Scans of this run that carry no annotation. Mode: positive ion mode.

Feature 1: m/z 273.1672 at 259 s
# m/e	int [%]
273.1666	100.00
271.1522	10.21
120.0816	1.71

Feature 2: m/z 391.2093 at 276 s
# m/e	int [%]
391.2079	100.00
389.1936	57.96
374.2053	3.44
373.1967	33.08
371.1847	5.23
265.1021	6.47
263.0959	3.07
205.0847	3.03
193.0824	3.03
179.0673	3.95
136.0615	4.64
120.0797	5.92

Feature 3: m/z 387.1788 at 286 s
# m/e	int [%]
387.1793	100.00
385.1610	19.68
371.1874	21.29
259.1356	13.21
221.1204	11.19
207.0672	11.05
203.1039	12.13
199.1119	16.44
195.0627	18.47
185.0971	15.10
176.0795	11.46
175.1464	11.19
163.1129	11.99
163.0759	22.38
159.0829	11.32
149.0970	11.99
149.0584	21.70
147.0818	16.85
145.1009	16.44
145.0651	11.46
143.0836	17.79
137.0940	18.47
137.0602	15.77
135.0770	17.38
131.0850	13.48
129.0661	11.19
127.0760	11.05
125.0587	14.15
121.0668	19.41
120.0813	12.54
111.0422	15.37
109.0635	21.02
107.0504	22.11
105.0700	15.50
81.0703	19.14
79.0539	12.26

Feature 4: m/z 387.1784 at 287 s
# m/e	int [%]
387.1782	100.00
371.1824	26.86
369.1661	17.19
277.1060	10.14
245.1136	16.22
201.0887	16.22
191.1049	12.05
187.1149	11.33
181.1041	12.05
179.0684	11.46
177.0873	18.02
171.1190	12.29
161.0966	19.45
159.0803	19.45
151.1115	17.07
149.0961	15.99
145.1011	13.12
143.0849	10.14
141.0691	15.75
137.0600	10.02
136.0583	12.29
135.1163	13.24
135.0790	10.74
133.1007	18.86
133.0628	20.04
131.0836	14.09
129.0698	22.44
119.0824	14.44
111.0478	11.22
109.0650	14.09
107.0500	14.56
105.0695	15.75
101.0586	12.77
95.0490	11.10
91.0539	23.03
84.0811	10.26

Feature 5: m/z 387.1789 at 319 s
# m/e	int [%]
387.1774	100.00
385.1743	7.47
371.1842	5.79
203.1046	4.98
195.1214	4.55
189.0872	5.90
185.0950	6.55
179.0701	4.22
177.0491	4.82
173.0964	6.77
165.0912	4.76
157.1008	4.76
151.1122	4.39
147.0810	9.15
142.0763	5.69
135.0792	7.69
131.0856	7.36
130.0725	4.22
125.0587	4.22
123.0819	8.61
121.0646	7.58
109.0641	5.36
107.0477	4.60
105.0694	9.09
95.0855	5.74
93.0687	6.98
91.0548	9.15
83.0498	4.60
81.0698	4.28

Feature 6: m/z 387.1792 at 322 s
# m/e	int [%]
387.1773	100.00
371.1823	10.52
369.1674	5.40
343.1466	11.47
327.1905	8.26
219.1329	5.26
215.1082	5.94
175.1125	10.86
169.0995	8.61
163.0725	6.01
159.1154	5.87
159.0816	12.50
157.0994	6.90
151.1130	6.15
149.0926	5.26
145.0996	13.39
143.0857	9.16
137.0609	8.26
131.0877	11.20
129.0709	7.51
121.0649	13.39
109.1016	6.01
107.0871	5.33
107.0505	17.69
105.0692	9.63
91.0549	8.54

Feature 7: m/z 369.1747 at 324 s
# m/e	int [%]
183.1156	85.03
179.0687	58.20
173.0938	48.82
171.1165	59.61
171.0786	58.90
169.0995	61.70
167.0858	49.13
159.1156	47.75
159.0790	90.62
157.0981	54.73
155.0832	95.19
151.1118	74.59
149.0968	45.67
147.0803	55.75
145.1000	89.60
145.0655	61.70
141.0710	53.66
139.0747	63.08
133.0992	50.55
133.0641	62.41
131.0862	43.58
129.0719	65.88
123.0801	49.13
121.0639	82.98
119.0845	67.61
117.0700	46.02
111.0782	46.02
109.0663	50.55
107.0507	54.02
105.0708	70.41
95.0866	59.97
95.0503	48.82
93.0700	100.00
91.0535	79.12
81.0330	51.22
79.0547	44.29

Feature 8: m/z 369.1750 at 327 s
# m/e	int [%]
353.1779	38.65
245.1134	50.44
211.1109	31.57
185.0947	43.07
181.0976	36.87
179.0676	49.85
171.0811	35.11
169.1001	38.94
161.0959	34.81
159.1143	46.61
157.1003	56.93
151.1132	55.18
149.0567	68.16
145.0992	53.08
145.0669	45.43
143.0857	38.65
141.0680	69.34
137.0600	43.95
135.0814	32.74
133.0998	53.37
133.0639	36.57
131.0860	100.00
129.0710	40.41
123.0782	41.89
121.0649	77.59
119.0878	35.11
117.0705	58.40
111.0427	36.57
109.0644	47.19
107.0849	53.71
107.0483	81.40
105.0701	46.90
97.0652	36.57
95.0860	36.28
93.0694	52.49
91.0541	43.65

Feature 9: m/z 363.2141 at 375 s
# m/e	int [%]
363.2139	100.00
361.2287	10.48
360.2177	7.25
189.1312	5.21
163.0779	6.40
119.0841	7.98

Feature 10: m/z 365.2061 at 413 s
# m/e	int [%]
365.2048	100.00
348.2609	18.85
347.2597	53.65
347.1929	23.88
165.0912	13.47
152.0804	15.11
151.0762	10.66
93.0707	9.83
90.9785	9.49
81.0674	8.90

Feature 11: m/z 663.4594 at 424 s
# m/e	int [%]
663.4498	3.97
661.4266	9.39
374.2003	3.65
373.1975	5.08
367.2169	3.25
366.2088	6.42
365.2056	22.83
345.2388	12.65
345.2020	7.40
344.2276	22.40
343.2237	100.00
342.2118	5.79
341.2084	22.60
339.1927	5.05
325.2151	12.66

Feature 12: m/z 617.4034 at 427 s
# m/e	int [%]
617.4010	74.51
615.3798	3.33
558.0157	10.35
540.0060	34.06
477.9885	11.41
475.9928	6.68
457.9827	3.09
455.9869	6.06
415.9687	3.93
413.9786	5.18
393.9717	7.78
375.2136	10.36
358.2063	26.07
357.2037	100.00
351.9584	3.34
341.2052	3.96
339.1904	3.75
333.2005	3.54
332.1920	3.49
331.9522	3.05
331.1888	12.73
309.2022	4.08
284.1879	5.76
283.1880	39.43
259.1300	12.98

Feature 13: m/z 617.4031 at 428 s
# m/e	int [%]
617.4025	79.10
615.3843	4.58
558.0146	16.42
540.0057	40.65
477.9893	14.79
475.9919	8.76
455.9900	11.25
415.9708	7.34
413.9757	10.59
393.9717	11.72
375.2161	7.43
359.2085	6.97
358.2079	18.03
357.2042	100.00
351.9582	3.40
349.1938	4.51
343.2195	3.08
341.2059	5.12
339.1945	4.31
333.2004	8.20
332.1916	3.59
331.9523	7.12
331.1877	28.08
329.9566	3.10
309.9515	3.00
309.2036	8.00
301.1451	6.16
284.1914	3.55
283.1867	28.05
269.9404	3.15
259.1309	11.16
233.1162	4.43

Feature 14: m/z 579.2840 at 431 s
# m/e	int [%]
579.2828	10.03
577.3036	5.26
539.2565	4.61
515.3248	4.50
395.2764	4.99
354.2691	15.84
353.2656	100.00
341.2087	4.71
341.0518	13.32
302.1433	8.22
301.1422	66.46
249.0039	10.64
230.9953	9.98

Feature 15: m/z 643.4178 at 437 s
# m/e	int [%]
643.4159	74.95
641.3969	7.86
375.2139	12.32
359.2140	5.57
358.2072	24.28
357.2041	100.00
331.1910	3.81
325.1420	7.50
310.2067	6.11
309.2038	35.35
305.1697	3.26
259.1300	15.39

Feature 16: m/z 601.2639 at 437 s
# m/e	int [%]
601.2621	100.00
599.3810	1.13
542.3384	0.74
345.0222	1.17
341.2082	0.97
320.2272	1.06
277.2153	0.76
272.9796	1.06
270.9862	6.33
223.2066	0.83
179.1862	0.75
119.0853	1.04

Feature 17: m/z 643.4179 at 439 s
# m/e	int [%]
643.4185	67.58
641.4087	7.15
375.2170	8.64
359.2138	5.81
358.2062	23.36
357.2033	100.00
341.2091	3.60
310.2064	6.71
309.2020	29.66
291.1920	3.40
259.1305	16.21

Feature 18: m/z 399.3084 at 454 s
# m/e	int [%]
399.3084	100.00
343.2191	7.18

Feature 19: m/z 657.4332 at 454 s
# m/e	int [%]
657.4350	83.69
655.4015	4.84
375.2109	9.19
359.2184	6.01
358.2073	25.32
357.2036	100.00
355.2781	3.56
349.0025	5.51
324.2206	8.08
323.2188	26.20
313.2737	5.95
305.2068	3.12
259.1268	11.21

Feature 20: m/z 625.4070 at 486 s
# m/e	int [%]
625.4068	6.93
623.0319	22.64
622.0300	100.00
558.0194	3.37
540.0061	11.07
477.9905	4.47

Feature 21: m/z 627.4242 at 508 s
# m/e	int [%]
627.4232	100.00
625.3150	5.18
625.2643	13.21
625.0389	6.14
624.0344	16.00
566.2509	4.78
565.2475	3.59
542.0145	3.62
538.2529	8.60
494.2645	4.15
466.2307	3.95
451.2095	3.32
375.2174	3.39
373.2647	6.01
359.2196	5.41
357.2065	6.37
184.8853	4.08

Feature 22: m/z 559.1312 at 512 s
# m/e	int [%]
559.1312	100.00
377.2001	2.77
357.0661	2.56
299.0583	2.18
226.9534	1.67
223.0610	2.28
184.8898	3.99

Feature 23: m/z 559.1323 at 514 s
# m/e	int [%]
559.1301	100.00
557.3412	4.02
299.0602	4.07

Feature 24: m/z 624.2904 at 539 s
# m/e	int [%]
622.0285	100.00
558.0159	4.15
545.2537	4.53
540.0062	11.07
477.9889	4.61

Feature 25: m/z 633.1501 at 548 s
# m/e	int [%]
633.1487	100.00
357.0697	1.10
356.0641	1.46
223.0620	1.00
184.8893	2.74
80.9495	1.04

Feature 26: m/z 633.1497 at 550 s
# m/e	int [%]
633.1487	100.00
184.8853	4.55
145.0480	3.78

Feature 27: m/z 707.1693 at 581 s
# m/e	int [%]
707.1675	100.00
361.0325	1.14
359.0315	0.75
357.0671	1.11
355.0713	1.36
347.0917	0.98
284.8152	1.28
281.0528	0.96
223.0670	0.74
184.8878	1.82
80.9481	0.92

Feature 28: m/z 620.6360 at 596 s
# m/e	int [%]
559.0189	3.96
558.0176	30.42
541.0097	11.35
540.0057	100.00
478.9861	3.31
477.9905	35.55
475.9934	20.75
457.9863	4.46
455.9886	15.72
415.9722	13.46
413.9768	11.61
393.9693	21.68
391.9717	3.11
353.9590	3.43
351.9603	4.97
333.9495	3.91
331.9554	9.62
329.9573	3.16
309.9498	4.72
291.9409	4.65
290.9262	3.20
284.8114	7.15
269.9376	3.79

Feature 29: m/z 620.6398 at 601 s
# m/e	int [%]
559.0186	5.29
558.0179	30.93
541.0051	10.89
540.0056	100.00
478.9849	3.85
477.9888	38.89
475.9923	20.17
457.9859	6.07
455.9888	12.51
415.9742	10.29
413.9780	16.04
411.9827	3.92
393.9706	19.02
371.9702	3.76
353.9567	5.07
351.9602	8.00
333.9501	3.92
331.9541	11.55
329.9604	3.64
311.9455	3.76
291.9414	3.16
290.9239	3.60
289.9430	8.94
287.9459	7.10
284.8127	7.17
269.9360	3.00
204.9722	3.37
184.8873	4.17

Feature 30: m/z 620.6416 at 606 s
# m/e	int [%]
559.0240	3.39
558.0148	31.42
541.0076	8.22
540.0054	100.00
494.0027	5.76
478.9833	5.10
477.9883	35.69
475.9908	27.93
457.9821	8.65
455.9879	17.90
416.9723	3.02
415.9721	15.00
413.9731	12.78
395.9691	6.76
393.9704	20.96
391.9738	4.12
373.9632	4.35
353.9523	3.85
351.9580	6.68
349.9684	3.77
333.9487	4.70
331.9536	15.12
329.9568	4.85
292.9247	3.93
291.9374	3.39
290.9261	3.98
289.9433	7.31
284.8141	5.79
274.9290	4.04

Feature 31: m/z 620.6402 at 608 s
# m/e	int [%]
559.0188	6.82
558.0144	27.95
541.0062	14.06
540.0057	100.00
478.9873	8.14
477.9884	31.18
476.9939	3.65
475.9919	16.72
457.9815	6.22
455.9839	14.83
415.9698	13.60
413.9787	14.40
395.9649	4.12
393.9697	17.90
353.9592	3.52
351.9567	8.72
349.9601	3.38
333.9502	4.10
331.9508	7.37
289.9418	5.30
287.9485	3.33
284.8134	9.84
274.9315	6.27
269.9395	3.15
216.9255	4.23
125.9917	4.20

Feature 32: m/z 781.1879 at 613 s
# m/e	int [%]
781.1871	100.00
400.7314	2.42
355.0674	1.77
352.8042	2.01
344.7707	2.09
342.7729	4.55
302.8276	1.63
299.0648	2.03
284.8151	5.64
282.8178	2.03
216.9200	2.19
206.8994	1.55
107.9674	3.59

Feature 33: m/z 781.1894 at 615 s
# m/e	int [%]
781.1870	100.00
400.7296	4.49
357.0638	1.82
355.0685	1.91
347.0939	2.86
344.7722	2.88
342.7776	4.27
285.8151	1.93
284.8143	5.67
282.8164	2.75
216.9207	5.36
206.8898	2.77
90.9772	2.54
80.9475	3.52

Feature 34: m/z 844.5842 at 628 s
# m/e	int [%]
844.5825	100.00
342.8674	6.97
342.7741	12.03
218.9190	21.18
216.9228	40.00
200.9547	8.42
175.0345	7.87
158.9648	8.60

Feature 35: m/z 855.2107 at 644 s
# m/e	int [%]
855.2057	100.00
454.9601	5.60
352.8954	5.44
344.8651	7.05
226.9505	34.62
218.9165	11.46
216.9218	28.32
158.9629	13.24

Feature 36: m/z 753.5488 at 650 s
# m/e	int [%]
753.5486	100.00
352.8114	4.31
294.9435	3.48
226.9502	40.28
218.9222	9.74
216.9225	42.29
200.9487	3.31
175.0338	4.74
158.9639	16.44
90.9771	9.74
80.9468	4.44

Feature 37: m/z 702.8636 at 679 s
# m/e	int [%]
430.9139	5.05
362.9254	15.25
294.9378	5.98
228.9546	3.33
227.9533	3.57
226.9505	100.00
158.9638	26.93
90.9769	13.37

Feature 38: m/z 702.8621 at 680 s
# m/e	int [%]
430.9117	5.40
362.9235	17.31
294.9355	5.21
227.9539	3.74
226.9512	100.00
200.9499	4.00
158.9643	31.47
90.9770	8.50

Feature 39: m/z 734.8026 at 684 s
# m/e	int [%]
362.9247	10.07
294.9375	4.17
227.9514	3.83
226.9512	100.00
158.9633	25.54
90.9783	6.50

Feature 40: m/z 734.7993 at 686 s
# m/e	int [%]
430.9136	3.30
362.9264	13.10
294.9387	3.81
227.9529	3.32
226.9505	100.00
158.9630	34.45
90.9775	5.25

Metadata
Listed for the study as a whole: Ulva, Gracilaria, Asparagopsis, Halymenia
Mass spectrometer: maXis
Preparation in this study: 50% methanol/water extracts of dried seaweed; LC-MS/MS on a Bruker maXis qTOF.
This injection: material: seaweed thallus; extract: 50% methanol/water
Study: Macroalgae samples from Kona, HI
MassIVE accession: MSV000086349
